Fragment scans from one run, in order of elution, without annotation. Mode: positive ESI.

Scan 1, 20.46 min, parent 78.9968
strong (>30%): 78.9970
medium (5-30%): 60.9862 76.9963

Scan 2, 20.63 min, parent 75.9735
strong (>30%): 75.9448
medium (5-30%): 76.0068 76.0630 76.0760

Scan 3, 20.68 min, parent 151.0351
strong (>30%): 132.9021 132.9576 133.0231 151.0368
medium (5-30%): 56.9427 86.9627 88.9684 95.0173 103.0091 104.9932 107.0063 116.9799 122.9459 123.0150 130.9662 133.0018 140.9578
weak (<5%): 121.0015

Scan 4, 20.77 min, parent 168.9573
strong (>30%): 123.0027 137.0188 141.0042 151.0339 152.9462 168.9543
medium (5-30%): 108.9766 119.0077 124.9643 132.8944 136.9300 136.9667 138.9753 140.9537 150.9162 150.9405
weak (<5%): 123.0236 141.9070

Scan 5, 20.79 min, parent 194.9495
strong (>30%): 176.9698 194.9519
medium (5-30%): 130.9638 133.9653 149.0022 150.9618 162.9794 163.9741 176.9263 177.1062
weak (<5%): 121.1584 158.9489

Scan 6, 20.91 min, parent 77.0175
strong (>30%): 67.9751 75.0013 77.0184
medium (5-30%): 56.9888 59.0051 59.4454

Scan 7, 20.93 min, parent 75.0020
strong (>30%): 75.0017
medium (5-30%): 65.9789

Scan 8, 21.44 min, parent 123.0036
strong (>30%): 95.0100 123.0023
medium (5-30%): 78.9831 84.9594 90.9040 104.9927
weak (<5%): 62.9264 82.9777 90.9754 104.9734 108.9440

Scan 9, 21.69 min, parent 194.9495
strong (>30%): 130.9668 176.9709
medium (5-30%): 84.9590 121.0081 149.0028 158.9703 162.9124 176.9105 177.0276 178.9079 185.9384

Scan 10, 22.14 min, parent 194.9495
strong (>30%): 84.9593 150.9634
medium (5-30%): 68.9792 83.0491 86.9619 102.9939 103.9833 120.9544 130.9846 132.9228 138.9680 140.9236 146.9259 148.9563 149.0097 155.9038 158.9548 166.9610 176.8959 176.9129 176.9616 194.9526

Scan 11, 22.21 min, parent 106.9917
strong (>30%): 77.0172 78.9973 88.9520 88.9901 97.9586 106.9926
medium (5-30%): 60.9867 70.9791 74.9314 74.9507 86.9896 89.0168 90.9786 105.0107
weak (<5%): 69.9830 78.9455 89.0571

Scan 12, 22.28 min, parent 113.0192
strong (>30%): 84.9581 95.0089 113.0200
medium (5-30%): 68.9829 76.9268 84.9823 94.9396
weak (<5%): 67.9750

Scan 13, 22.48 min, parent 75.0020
strong (>30%): 75.0015
medium (5-30%): 60.9865
weak (<5%): 62.9975

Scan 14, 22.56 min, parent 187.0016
strong (>30%): 108.9802 122.9493 136.9301 138.9797 140.9564 168.9546
medium (5-30%): 69.0704 84.9600 86.9741 110.9923 122.9150 124.9322 124.9636 132.9011 140.9863 150.9511 150.9963 154.9397 156.9837 168.8793 168.9886 172.9311

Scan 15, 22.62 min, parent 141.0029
strong (>30%): 123.0032
medium (5-30%): 78.9492 86.9952 94.9595 97.0811 105.0023 112.9634 122.9290 131.9457

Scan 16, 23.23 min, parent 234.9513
strong (>30%): 198.9324
medium (5-30%): 136.9307 142.9489 153.9159 170.8710 170.9276 172.9356 179.9117 180.9763 184.9054 201.8618 204.9014 207.8873 216.8594 216.9389 234.9519
weak (<5%): 188.9381 199.9305 202.9043

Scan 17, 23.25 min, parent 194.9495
strong (>30%): 84.9592
medium (5-30%): 59.0708 88.9509 98.9842 120.9523 132.9531 132.9696 138.9613 140.9153 148.9725 150.9648 162.9486 166.9575 194.9480
weak (<5%): 132.9225

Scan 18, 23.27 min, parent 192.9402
strong (>30%): 146.9371 192.9403
medium (5-30%): 84.9599 128.9545 146.9793 146.9946 160.9832 174.9139 174.9698 174.9944
weak (<5%): 132.9830 174.9523 175.1238

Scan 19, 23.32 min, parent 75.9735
strong (>30%): 75.9445

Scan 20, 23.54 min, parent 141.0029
strong (>30%): 76.9983 95.0077
medium (5-30%): 62.9818 64.9948 68.9808 78.9645 78.9836 80.9938 84.9578 90.9023 92.9915 94.9602 96.9302 96.9681 106.9662 108.9762 120.9512 122.9143 122.9534 123.0020
weak (<5%): 78.9453 102.9497

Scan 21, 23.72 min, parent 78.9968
strong (>30%): 78.9962
medium (5-30%): 60.9855 64.9980 76.9994
weak (<5%): 61.0137

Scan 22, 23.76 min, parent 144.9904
strong (>30%): 84.9601 98.9885
medium (5-30%): 56.9417 68.9810 71.0477 72.9565 92.9476 94.9648 98.9378 99.0439 99.9930 118.0399 126.9858 135.9406
weak (<5%): 127.0384

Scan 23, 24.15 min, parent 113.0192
strong (>30%): 95.0084 113.0190
medium (5-30%): 66.9885 68.9815 76.9280 84.9591 90.9758 94.9405

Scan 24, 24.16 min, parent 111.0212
strong (>30%): 93.0124 111.0222
medium (5-30%): 92.9475 92.9993
weak (<5%): 92.9739

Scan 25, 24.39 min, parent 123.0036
strong (>30%): 95.0077 123.0030
medium (5-30%): 86.9648 86.9927 90.9041 92.9915 104.9578 104.9711 105.0029 106.9623
weak (<5%): 72.9381 94.9573 120.9596

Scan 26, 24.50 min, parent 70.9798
strong (>30%): 70.9809
medium (5-30%): 56.9656

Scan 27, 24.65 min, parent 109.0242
strong (>30%): 79.0135 109.0237
medium (5-30%): 76.9245 76.9967 80.9473 80.9623 80.9913 90.9029 90.9798
weak (<5%): 81.0337 83.9531 84.9591 95.0038

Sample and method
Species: Mus musculus
Instrument: 6545 Q-TOF LC/MS
Study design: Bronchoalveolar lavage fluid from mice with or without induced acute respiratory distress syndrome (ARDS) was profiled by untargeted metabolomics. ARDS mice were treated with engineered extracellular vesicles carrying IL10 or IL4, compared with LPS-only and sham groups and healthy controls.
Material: bronchoalveolar lavage fluid
Treatment: sham (no EV treatment)
Extract: chloroform-methanol-water (1:3:1)
Latitude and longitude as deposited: 40.00 N, 83.02 W
Health: ARDS model
Title: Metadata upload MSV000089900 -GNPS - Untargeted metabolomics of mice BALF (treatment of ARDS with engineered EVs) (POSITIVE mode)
